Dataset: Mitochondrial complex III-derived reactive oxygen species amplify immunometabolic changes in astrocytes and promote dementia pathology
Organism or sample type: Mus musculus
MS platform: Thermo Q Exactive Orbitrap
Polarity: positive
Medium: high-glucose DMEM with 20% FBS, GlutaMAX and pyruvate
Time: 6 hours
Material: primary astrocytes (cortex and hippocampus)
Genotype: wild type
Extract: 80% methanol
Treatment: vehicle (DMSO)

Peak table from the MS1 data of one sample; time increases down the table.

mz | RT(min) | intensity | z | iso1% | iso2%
453.863 | 14.51 | 5.8e4 | - | - | -
176.961 | 14.51 | 4.0e4 | - | - | -
194.048 | 14.51 | 3.9e4 | - | - | -
142.938 | 14.55 | 2.1e5 | - | - | -
300.974 | 14.55 | 1.6e5 | 1 | 15 | -
379.896 | 14.55 | 6.8e4 | - | - | -
253.046 | 14.55 | 5.7e4 | - | - | -
357.924 | 14.57 | 1.6e5 | - | - | -
155.079 | 14.59 | 7.0e4 | - | - | -
701.913 | 14.66 | 7.5e4 | - | - | -
115.087 | 14.68 | 4.7e5 | - | - | -
603.937 | 14.68 | 2.1e5 | 1 | 17 | 17
522.987 | 14.68 | 1.9e5 | 1 | 18 | -
723.889 | 14.68 | 5.0e4 | - | - | -
527.942 | 14.70 | 7.1e4 | - | - | -
118.082 | 14.70 | 5.6e4 | - | - | -
546.987 | 14.72 | 2.8e5 | 1 | 22 | 9
365.049 | 14.74 | 3.9e4 | - | - | -
251.160 | 14.76 | 1.4e5 | - | - | -
274.040 | 14.76 | 7.0e4 | - | - | -
625.919 | 14.76 | 4.7e4 | - | - | -
264.053 | 14.76 | 4.6e4 | - | - | -
189.134 | 14.78 | 8.8e4 | - | - | -
362.985 | 14.78 | 4.0e4 | - | - | -
256.030 | 14.81 | 1.6e5 | - | - | -
297.006 | 14.81 | 1.2e5 | 1 | 15 | -
315.067 | 14.81 | 4.0e4 | - | - | -
407.030 | 14.81 | 3.9e4 | - | - | -
275.024 | 14.83 | 3.3e5 | 1 | 15 | 13
354.006 | 14.83 | 3.2e5 | 1 | 18 | 12
410.957 | 14.83 | 1.5e5 | 1 | 19 | 14
105.074 | 14.83 | 6.3e4 | - | - | -
341.003 | 14.85 | 1.1e5 | - | - | -
432.939 | 14.85 | 9.7e4 | 1 | 18 | -
236.998 | 14.85 | 9.6e4 | - | - | -
375.988 | 14.85 | 6.2e4 | - | - | -
334.962 | 14.85 | 4.0e4 | - | - | -
322.992 | 14.87 | 7.6e4 | - | - | -
163.108 | 14.87 | 6.1e4 | - | - | -
161.121 | 14.93 | 6.3e4 | - | - | -
222.055 | 14.95 | 4.2e4 | - | - | -
181.028 | 15.00 | 1.0e5 | - | - | -
714.725 | 15.00 | 6.6e4 | - | - | -
306.075 | 15.02 | 5.1e4 | - | - | -
281.939 | 15.02 | 4.3e4 | - | - | -
72.081 | 15.04 | 7.9e4 | - | - | -
436.866 | 15.04 | 7.2e4 | - | - | -
281.074 | 15.04 | 5.5e4 | - | - | -
183.110 | 15.06 | 2.3e5 | 1 | 9 | -
714.642 | 15.06 | 6.4e4 | - | - | -
714.559 | 15.06 | 4.4e4 | - | - | -
162.125 | 15.08 | 7.9e4 | - | - | -
714.475 | 15.08 | 4.8e4 | 3 | 102 | -
302.980 | 15.08 | 3.9e4 | - | - | -
161.135 | 15.10 | 8.2e4 | - | - | -
779.791 | 15.10 | 4.1e4 | - | - | -
779.700 | 15.13 | 4.3e4 | - | - | -
357.933 | 15.15 | 1.9e5 | - | - | -
414.884 | 15.15 | 1.1e5 | - | - | -
161.123 | 15.15 | 5.1e4 | - | - | -
779.517 | 15.15 | 4.7e4 | - | - | -
243.118 | 15.15 | 4.2e4 | - | - | -
379.915 | 15.17 | 1.3e5 | - | - | -
161.117 | 15.17 | 5.7e4 | - | - | -
420.929 | 15.17 | 4.2e4 | - | - | -
142.948 | 15.19 | 3.2e5 | - | - | -
424.101 | 15.19 | 1.9e5 | 1 | 19 | -
434.985 | 15.19 | 6.3e4 | - | - | -
340.063 | 15.19 | 5.0e4 | - | - | -
118.082 | 15.21 | 5.3e4 | - | - | -
714.893 | 15.21 | 4.2e4 | - | - | -
300.891 | 15.21 | 4.0e4 | - | - | -
458.848 | 15.23 | 5.9e4 | - | - | -
401.897 | 15.23 | 4.1e4 | - | - | -
477.879 | 15.23 | 3.9e4 | - | - | -
372.035 | 15.26 | 1.4e5 | - | - | -
240.925 | 15.26 | 6.4e4 | - | - | -
183.974 | 15.30 | 8.8e4 | - | - | -
164.930 | 15.30 | 6.2e4 | - | - | -
247.004 | 15.30 | 5.8e4 | - | - | -
264.028 | 15.30 | 4.4e4 | - | - | -
300.983 | 15.32 | 2.6e5 | - | - | -
243.983 | 15.32 | 1.8e5 | 1 | 12 | -
322.965 | 15.32 | 8.4e4 | - | - | -
262.906 | 15.32 | 8.1e4 | - | - | -
466.112 | 15.32 | 6.2e4 | - | - | -
284.959 | 15.32 | 5.4e4 | - | - | -
412.894 | 15.32 | 4.2e4 | - | - | -
103.086 | 15.36 | 3.2e5 | - | - | -
487.213 | 15.36 | 5.2e4 | - | - | -
763.899 | 15.38 | 4.7e4 | - | - | -
643.943 | 15.41 | 1.9e5 | 1 | 27 | 17
545.964 | 15.41 | 1.5e5 | 1 | 28 | -
741.920 | 15.41 | 6.3e4 | 1 | 28 | -
665.925 | 15.41 | 5.2e4 | - | - | -
587.995 | 15.41 | 4.2e4 | - | - | -
563.977 | 15.43 | 3.2e5 | 1 | 23 | 16
562.993 | 15.47 | 1.4e5 | 1 | 14 | -
120.102 | 15.47 | 7.6e4 | - | - | -
347.142 | 15.47 | 4.0e4 | - | - | -
